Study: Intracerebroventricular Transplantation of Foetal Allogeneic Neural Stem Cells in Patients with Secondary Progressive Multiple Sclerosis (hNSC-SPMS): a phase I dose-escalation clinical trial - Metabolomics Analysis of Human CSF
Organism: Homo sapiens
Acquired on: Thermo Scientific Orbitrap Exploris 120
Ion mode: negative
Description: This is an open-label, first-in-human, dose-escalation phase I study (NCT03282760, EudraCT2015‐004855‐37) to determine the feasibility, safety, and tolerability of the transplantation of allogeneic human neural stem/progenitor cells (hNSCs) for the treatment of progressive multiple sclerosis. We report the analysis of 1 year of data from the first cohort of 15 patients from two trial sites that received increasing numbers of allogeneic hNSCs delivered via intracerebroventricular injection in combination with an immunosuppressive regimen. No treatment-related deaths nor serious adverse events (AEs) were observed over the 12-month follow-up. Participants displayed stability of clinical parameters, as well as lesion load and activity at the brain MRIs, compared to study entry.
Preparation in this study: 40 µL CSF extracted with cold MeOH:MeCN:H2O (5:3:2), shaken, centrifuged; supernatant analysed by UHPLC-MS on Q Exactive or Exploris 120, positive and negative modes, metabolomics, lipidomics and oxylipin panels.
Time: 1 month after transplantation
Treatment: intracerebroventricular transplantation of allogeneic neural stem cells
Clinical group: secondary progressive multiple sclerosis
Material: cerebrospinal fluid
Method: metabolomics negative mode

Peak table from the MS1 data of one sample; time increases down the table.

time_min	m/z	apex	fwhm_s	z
0.70	362.0810	7.8e5	1	-
0.70	296.1351	7.0e5	1	-
0.70	233.0303	6.8e5	1	-
0.70	337.0154	5.0e5	1	-
0.70	255.0123	5.0e5	1	-
0.70	157.0871	5.0e5	1	-
0.70	184.0592	4.3e5	1	-
0.70	83.0139	4.0e5	2	-
0.70	171.1027	3.0e5	1	-
0.70	245.0640	2.3e5	1	-
0.70	822.9826	1.7e5	5	-
0.70	205.0354	1.3e6	1	-
0.70	245.0779	3.4e5	1	-
0.70	353.0724	2.7e5	1	-
0.70	546.9625	2.3e5	4	-
0.71	738.9998	1.3e6	8	-
0.71	495.0061	1.0e6	7	-
0.71	164.0717	1.0e6	2	-
0.71	778.9922	7.7e5	6	-
0.71	567.0274	4.3e5	4	-
0.71	860.9949	3.5e5	6	-
0.71	649.0301	3.3e5	5	-
0.71	577.0098	3.1e5	4	-
0.71	553.0119	2.8e5	6	-
0.71	672.9911	2.6e5	3	-
0.71	731.0334	2.6e5	5	-
0.71	549.0145	2.0e5	3	-
0.71	754.9944	2.0e5	2	-
0.71	127.0377	1.8e5	6	-
0.71	74.9619	1.7e5	4	-
0.71	822.0060	1.7e5	3	-
0.71	299.0987	1.5e5	2	-
0.71	248.9969	1.2e6	6	-
0.71	591.0250	1.1e6	8	1
0.71	640.9641	5.2e5	6	-
0.71	246.0748	3.6e5	2	-
0.71	322.9682	2.3e5	3	-
0.71	788.9375	2.2e5	6	-
0.71	673.0281	2.1e5	3	-
0.71	754.9733	2.0e5	8	-
0.71	870.9396	2.0e5	6	-
0.71	398.9875	1.9e5	8	-
0.71	525.0167	1.9e5	4	-
0.71	443.0134	1.9e5	2	-
0.71	590.9411	1.7e5	2	-
0.71	635.0145	1.6e5	2	-
0.71	404.9713	1.5e5	4	-
0.71	238.9680	1.5e5	2	-
0.72	696.9891	1.4e6	7	1
0.72	385.0081	1.3e6	4	-
0.72	560.9779	1.3e6	8	1
0.72	143.0212	9.7e5	7	-
0.72	442.9927	8.1e5	7	-
0.72	314.9687	7.6e5	8	-
0.72	264.0159	6.0e5	7	-
0.72	467.0112	4.5e5	4	-
0.72	682.9740	3.6e5	7	-
0.72	615.9542	3.0e5	2	-
0.72	764.9768	2.9e5	3	-
0.72	594.9481	2.9e5	5	-
0.72	316.9844	2.6e5	8	-
0.72	370.9924	2.5e5	6	-
0.72	288.9895	2.3e5	3	-
0.72	386.9428	2.3e5	4	-
0.72	658.9758	2.3e5	2	-
0.72	428.9770	2.3e5	7	-
0.72	676.9931	2.0e5	2	-
0.72	654.9787	1.7e5	3	-
0.72	130.9442	1.5e5	2	-
0.72	303.0051	1.1e6	5	-
0.72	844.9640	9.9e5	6	-
0.72	642.9811	7.5e5	8	-
0.72	553.9881	5.4e5	6	-
0.72	926.9671	5.3e5	6	-
0.72	524.9957	4.5e5	7	-
0.72	128.0046	4.5e5	8	-
0.72	124.0016	3.3e5	7	-
0.72	221.0019	2.4e5	4	-
0.72	836.9984	2.4e5	2	-
0.72	820.9170	2.4e5	6	-
0.72	712.9836	1.7e5	2	-
0.72	464.9591	1.6e5	5	-
0.72	101.0608	1.5e5	2	-
0.72	575.4952	1.4e5	2	-
0.72	297.0472	1.3e5	2	-
0.72	836.9760	1.3e5	3	-
0.73	478.9749	1.1e6	8	1
0.73	627.9758	1.0e6	6	2
0.73	232.9656	8.4e5	9	-
0.73	493.9940	7.4e5	7	-
0.73	594.9898	5.2e5	6	-
0.73	714.9524	4.0e5	4	-
0.73	738.9139	3.0e5	3	-
0.73	854.9092	2.4e5	6	-
0.73	828.9297	1.7e5	2	-
0.73	241.0564	1.6e5	67	-
0.73	697.9573	1.5e5	2	-
0.73	75.0088	8.5e5	6	-
0.73	748.9456	4.4e5	6	-
0.73	676.9641	3.4e5	6	-
0.73	546.4744	3.3e5	6	2
0.73	693.4400	3.0e5	6	-
0.73	702.9707	2.9e5	6	-
0.73	778.9345	2.7e5	6	-
0.73	860.9377	2.5e5	6	-
0.73	740.9790	2.4e5	3	-
0.73	572.9757	2.1e5	5	-
0.73	490.9726	1.8e5	5	-
0.73	709.9380	1.6e5	1	-
0.73	265.0167	1.6e5	4	-
0.73	942.9397	1.4e5	2	-
0.73	654.9619	1.3e5	2	-
0.74	91.0221	1.1e6	5	-
0.74	632.9489	6.0e5	6	1
0.74	950.9279	4.5e5	6	-
0.74	664.9256	3.2e5	3	-
0.74	700.9259	3.1e5	6	-
0.74	830.9483	2.7e5	6	-
0.74	669.4790	2.3e5	6	-
0.74	505.4728	2.2e5	5	-
0.74	494.9487	1.8e5	2	-
0.74	590.9887	1.8e5	5	-
0.74	737.9630	1.6e5	3	-
0.74	691.9011	1.6e5	5	-
0.74	638.9473	1.3e6	6	-
0.74	803.9603	4.7e5	6	-
0.74	164.9782	4.2e5	10	-
0.74	696.9323	3.4e5	6	-
0.74	599.4567	3.3e5	6	-
0.74	815.9431	3.3e5	6	-
0.74	900.9293	2.5e5	3	-
0.74	763.4622	2.5e5	4	-
0.74	517.4533	2.4e5	5	-
0.74	626.9663	2.3e5	2	-
0.74	585.9653	2.3e5	4	-
0.74	347.0199	2.2e5	7	-
0.74	667.9679	2.2e5	3	-
0.74	580.4680	1.9e5	4	-
0.74	544.9633	1.8e5	1	-
0.74	842.8885	1.6e5	5	-
0.74	596.9368	1.6e5	4	-
0.74	607.9491	1.6e5	2	-
0.74	635.9493	1.5e5	3	-
0.74	606.9706	1.2e6	6	-
0.74	610.9355	6.4e5	6	-
0.74	826.9149	5.6e5	5	-
0.74	827.9229	4.7e5	6	-
0.74	611.9431	4.5e5	6	-
0.74	635.9911	3.4e5	6	-
0.74	729.9750	3.1e5	5	-
0.74	869.9297	2.2e5	5	-
0.74	624.9315	2.1e5	7	-
0.74	974.8889	1.8e5	1	-
0.75	166.9938	1.2e6	8	-
0.75	556.9442	7.6e5	7	-
0.75	600.9710	6.4e5	7	-
0.75	666.9425	5.4e5	7	1
0.75	745.9203	5.4e5	6	-
0.75	626.9380	4.2e5	5	-
0.75	673.9500	3.9e5	6	-
0.75	705.9251	3.3e5	6	1
0.75	570.9418	3.2e5	5	-
0.75	619.4526	2.9e5	5	-
0.75	884.8996	2.5e5	6	-
0.75	909.9247	2.2e5	5	-
0.75	851.8842	2.2e5	4	-
0.75	672.4348	2.2e5	5	-
0.75	576.9977	1.8e5	4	-
0.75	794.9657	1.7e5	5	-
0.75	479.9782	1.5e5	5	-
0.75	396.9717	1.2e6	8	-
0.75	639.9565	1.2e6	6	-
0.75	802.9535	8.5e5	6	-
0.75	599.9614	6.6e5	6	-
0.75	671.9331	6.1e5	5	-
0.75	518.9675	6.0e5	8	-
0.75	558.9612	5.3e5	6	-
0.75	536.9479	4.9e5	6	-
0.75	354.9611	4.3e5	6	-
0.75	685.9309	3.8e5	3	-
0.75	483.9659	3.8e5	6	-
0.75	763.9653	2.9e5	6	-
0.75	779.9147	2.6e5	5	-
0.75	697.9118	2.4e5	3	-
0.75	619.9300	2.2e5	5	-
0.75	845.9676	2.0e5	6	-
0.75	885.9615	1.9e5	6	-
0.75	638.9191	1.7e5	2	-
0.75	828.4251	1.4e5	4	-
0.75	341.1969	1.0e5	2	-
0.76	84.9907	1.1e6	8	-
0.76	720.9503	1.1e6	6	1
0.76	182.9887	7.5e5	6	-
0.76	360.9895	6.8e5	8	-
0.76	810.8833	4.7e5	6	-
0.76	142.9962	4.4e5	7	-
0.76	247.9845	3.9e5	9	-
0.76	726.9322	3.6e5	6	-
0.76	278.9865	3.5e5	8	-
0.76	734.4420	3.3e5	5	-
0.76	659.9248	2.9e5	5	-
0.76	796.9557	2.7e5	6	-
0.76	623.9226	2.6e5	4	-
0.76	799.9105	2.4e5	4	-
0.76	585.9365	2.4e5	6	-
0.76	497.9632	2.2e5	7	-
0.76	713.4366	2.1e5	5	-
0.76	742.4576	2.1e5	3	-
0.76	782.9295	2.0e5	4	-
0.76	658.9759	1.9e5	3	-
0.76	814.9060	1.8e5	3	-
0.76	408.9693	1.8e5	4	-
0.76	475.9502	1.7e5	5	-
0.76	554.4901	1.3e5	3	-
0.76	565.9689	1.2e6	6	-
0.76	663.9178	4.5e5	5	-
0.76	538.9648	4.3e5	6	-
0.76	648.4736	3.8e5	4	-
0.76	558.4550	3.7e5	4	-
0.76	746.9278	3.6e5	3	-
0.76	573.9558	3.4e5	6	-
0.76	565.9401	3.0e5	6	-
0.76	722.4611	2.9e5	6	-
0.76	782.9573	2.6e5	5	-
0.76	720.9213	2.3e5	5	-
0.76	736.9244	2.1e5	6	-
0.76	630.9031	2.0e5	5	-
0.76	592.4485	1.6e5	4	-
0.76	791.8953	1.6e5	4	-
0.76	93.0207	1.5e5	2	-
0.77	620.9679	5.1e5	6	-
0.77	683.9137	3.2e5	5	-
0.77	761.9231	2.9e5	5	-
0.77	633.4499	2.1e5	4	-
0.77	772.9066	2.1e5	6	-
0.77	618.9230	2.1e5	5	-
0.77	773.9048	1.9e5	4	-
0.77	847.8919	1.9e5	2	-
0.77	225.0245	1.6e5	4	-
0.77	315.0754	1.4e5	2	-
0.77	834.8446	1.4e5	2	-
0.77	786.9221	1.2e6	6	-
0.77	744.9115	5.7e5	6	-
0.77	307.0271	4.7e5	8	-
0.77	672.9707	3.8e5	7	-
0.77	767.9337	2.8e5	3	-
0.77	635.9630	2.8e5	6	-
0.77	495.9465	2.4e5	5	-
0.77	578.4512	2.4e5	6	-
0.77	581.9144	2.3e5	6	-
0.77	787.4239	2.1e5	4	-
0.77	710.4808	2.0e5	3	-
0.77	185.0432	1.8e5	4	-
0.77	932.8788	1.7e5	5	-
0.78	618.9511	1.1e6	6	-
0.78	692.9386	8.4e5	5	1
0.78	590.9677	7.0e5	7	-
0.78	524.9675	6.2e5	6	-
0.78	589.9302	4.8e5	4	-
0.78	806.9186	3.9e5	2	-
0.78	566.4708	3.9e5	6	-
0.78	533.9862	3.8e5	7	-
0.78	880.9058	2.5e5	5	-
0.78	627.9346	2.4e5	5	-
0.78	601.9106	2.1e5	2	-
0.78	818.8703	2.0e5	4	-
0.78	912.8844	1.9e5	3	-
0.78	681.9373	1.9e5	2	-
0.78	509.9437	1.9e5	5	-
0.78	621.4694	1.7e5	3	-
0.78	695.8944	1.7e5	3	-
0.78	599.9337	1.6e5	2	-
0.78	586.9743	1.3e6	6	-
0.78	557.9535	1.1e6	6	-
0.78	651.9371	9.4e5	5	2
0.78	733.9403	8.3e5	6	-
0.78	668.9773	8.1e5	6	-
0.78	577.9495	8.1e5	5	-
0.78	630.9319	6.9e5	4	-
0.78	700.9541	6.7e5	6	-
0.78	662.9086	5.5e5	6	-
0.78	182.0128	5.2e5	7	-
0.78	908.9177	4.1e5	6	-
0.78	528.9322	3.9e5	5	1
0.78	728.8805	3.8e5	5	-
0.78	794.9374	3.4e5	4	-
0.78	708.9408	3.3e5	5	-
0.78	681.4598	3.2e5	6	-
0.78	644.9290	3.2e5	6	-
0.78	100.0098	3.1e5	7	-
0.78	777.8973	2.7e5	4	-
0.78	603.9278	2.6e5	6	-
0.78	885.8785	2.4e5	4	-
0.78	740.0031	2.3e5	8	-
0.78	429.0232	2.2e5	6	-
0.78	850.8752	2.0e5	6	-
0.78	631.4329	1.9e5	2	-
0.78	758.9084	1.9e5	4	-
0.78	562.9257	1.9e5	3	-
0.78	736.8958	1.7e5	3	-
0.78	674.4516	1.6e5	3	-
0.78	606.9983	1.6e5	2	-
0.78	628.9545	1.4e5	2	-
0.78	622.9161	8.2e5	7	-
0.78	712.9348	7.2e5	3	-
0.78	884.9564	7.0e5	6	-
0.78	753.9362	6.6e5	4	-
0.78	436.9643	5.4e5	8	-
0.78	569.9339	4.8e5	6	-
0.78	607.4723	4.2e5	6	-
0.78	798.9027	3.6e5	5	-
0.78	794.9104	3.6e5	4	-
0.78	787.9276	2.9e5	7	-
0.78	642.9123	2.6e5	5	-
0.78	548.9285	2.4e5	6	-
0.78	808.9352	2.4e5	3	-
0.78	689.4752	2.3e5	5	-
0.78	671.9044	2.3e5	4	-
0.78	712.9060	2.3e5	5	-
0.78	888.9219	2.1e5	3	-
0.78	675.8980	2.1e5	3	1
0.78	818.9268	1.9e5	6	-
0.78	611.4371	1.9e5	4	-
0.78	924.8907	1.7e5	4	-
0.78	852.8924	1.7e5	2	-
0.78	650.8995	1.7e5	3	-
0.78	917.9141	1.5e5	2	-
0.78	634.8965	1.4e5	3	-
0.78	602.9763	1.1e5	3	-
0.79	545.9728	1.1e6	6	-
0.79	774.9416	6.0e5	5	-
0.79	709.9789	5.5e5	6	-
0.79	765.9167	4.0e5	5	-
0.79	640.4581	3.7e5	5	1
0.79	724.9156	3.3e5	5	-
0.79	816.4447	2.1e5	2	-
0.79	717.9077	1.9e5	5	-
0.79	742.4285	1.8e5	3	-
0.79	933.8871	1.7e5	3	-
0.79	861.9172	1.7e5	4	-
0.79	494.9487	1.6e5	4	-
0.79	664.4190	1.6e5	3	-
0.79	659.9526	1.1e6	5	-
0.79	485.0032	9.2e5	7	-
0.79	868.9251	8.9e5	6	-
0.79	504.9711	8.0e5	5	-
0.79	575.9970	7.6e5	7	1
0.79	688.9732	7.4e5	5	-
0.79	579.9664	5.6e5	6	-
0.79	591.9472	5.1e5	6	-
0.79	741.9556	5.0e5	6	-
0.79	892.8864	4.5e5	5	-
0.79	550.9465	4.3e5	7	-
0.79	584.9391	3.9e5	7	-
0.79	661.9696	3.9e5	6	-
0.79	655.9588	3.6e5	4	-
0.79	757.9010	3.4e5	2	-
0.79	227.1014	3.4e5	5	-
0.79	750.9805	3.3e5	2	-
0.79	734.9468	3.2e5	4	-
0.79	696.9600	3.0e5	6	-
0.79	755.9533	2.8e5	6	-
0.79	701.4558	2.7e5	5	-
0.79	753.9080	2.6e5	4	-
0.79	835.9397	2.5e5	5	2
0.79	749.9435	2.4e5	4	-
0.79	770.9486	2.2e5	3	-
0.79	690.9034	2.1e5	6	-
0.79	754.4379	2.0e5	3	-
0.79	638.9193	2.0e5	2	-
0.79	619.9546	1.9e5	4	-
0.79	552.9905	1.9e5	2	-
0.79	921.9071	1.9e5	5	-
0.79	902.9197	1.8e5	1	-
0.79	701.9319	1.7e5	2	-
0.79	790.9450	1.7e5	2	-
0.79	791.9820	1.7e5	1	-
0.79	900.8730	1.5e5	2	-
0.79	828.9301	1.5e5	2	-
0.79	942.9409	1.5e5	2	-
0.79	660.9306	1.5e5	2	-
0.79	572.9585	1.4e5	2	-
0.79	525.4691	1.4e5	2	-
0.79	582.9223	1.3e5	6	-
0.79	113.9935	1.3e5	2	-
0.79	523.0012	1.0e5	1	-
0.79	927.9705	9.3e4	2	-
0.80	704.9192	1.2e6	6	-
0.80	647.9717	9.3e5	6	-
0.80	403.0001	8.7e5	7	-
0.80	587.4760	5.0e5	6	2
0.80	647.9441	4.8e5	3	-
0.80	652.9446	4.5e5	6	-
0.80	614.9585	3.5e5	5	-
0.80	688.9452	3.1e5	5	-
0.80	839.9040	3.0e5	5	-
0.80	729.9465	2.9e5	5	-
0.80	660.4540	2.9e5	5	-
0.80	856.9450	2.8e5	6	-
0.80	966.9594	2.7e5	6	-
